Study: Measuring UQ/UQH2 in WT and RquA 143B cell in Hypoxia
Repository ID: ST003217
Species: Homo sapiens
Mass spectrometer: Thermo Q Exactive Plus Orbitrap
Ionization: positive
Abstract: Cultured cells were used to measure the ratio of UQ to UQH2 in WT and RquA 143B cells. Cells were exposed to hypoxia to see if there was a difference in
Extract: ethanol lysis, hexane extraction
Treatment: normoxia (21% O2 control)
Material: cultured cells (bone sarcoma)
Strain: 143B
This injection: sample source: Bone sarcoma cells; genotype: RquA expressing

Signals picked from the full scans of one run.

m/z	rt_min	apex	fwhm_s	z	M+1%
705.591	0.02	1.4e6	8	-	-
817.688	0.02	2.4e5	1	-	-
790.621	0.04	7.3e5	1	-	-
817.679	0.06	2.2e5	4	-	-
817.692	0.13	2.2e5	5	-	-
817.687	0.18	2.1e5	4	-	-
705.530	0.36	2.2e6	9	-	-
817.682	0.36	2.1e5	1	-	-
663.451	0.41	5.0e5	1	1	50
647.460	0.41	2.6e5	1	1	45
731.604	0.45	5.6e5	21	-	-
791.624	0.45	2.0e5	1	-	-
701.526	0.46	2.3e5	29	-	-
769.583	0.47	1.1e6	12	-	-
799.645	0.47	3.1e5	8	-	-
848.651	0.47	2.4e5	5	-	-
837.628	0.47	2.0e5	4	-	-
704.519	0.47	9.0e6	17	1	39
780.560	0.47	1.3e6	13	1	50
692.559	0.47	1.3e6	13	1	44
794.575	0.47	9.9e5	10	-	-
834.603	0.47	5.7e5	9	1	55
791.641	0.47	2.6e5	1	-	-
636.496	0.47	2.2e5	13	-	-
614.623	0.47	1.0e6	2	1	43
612.608	0.47	8.3e5	2	1	49
632.634	0.47	2.8e5	2	1	41
831.568	0.47	2.5e5	5	1	54
768.578	0.47	2.2e6	20	-	-
777.556	0.47	3.9e5	17	-	-
817.684	0.47	3.2e5	9	-	-
792.554	0.48	5.0e6	9	1	51
830.566	0.48	4.6e5	10	-	-
651.532	0.48	2.3e5	13	1	48
776.567	0.48	6.2e5	19	-	-
727.531	0.48	2.3e5	10	-	-
632.635	0.51	3.3e5	1	1	45
817.701	0.52	2.3e5	4	-	-
627.534	0.54	6.9e5	17	1	45
905.595	0.55	2.1e5	15	1	41
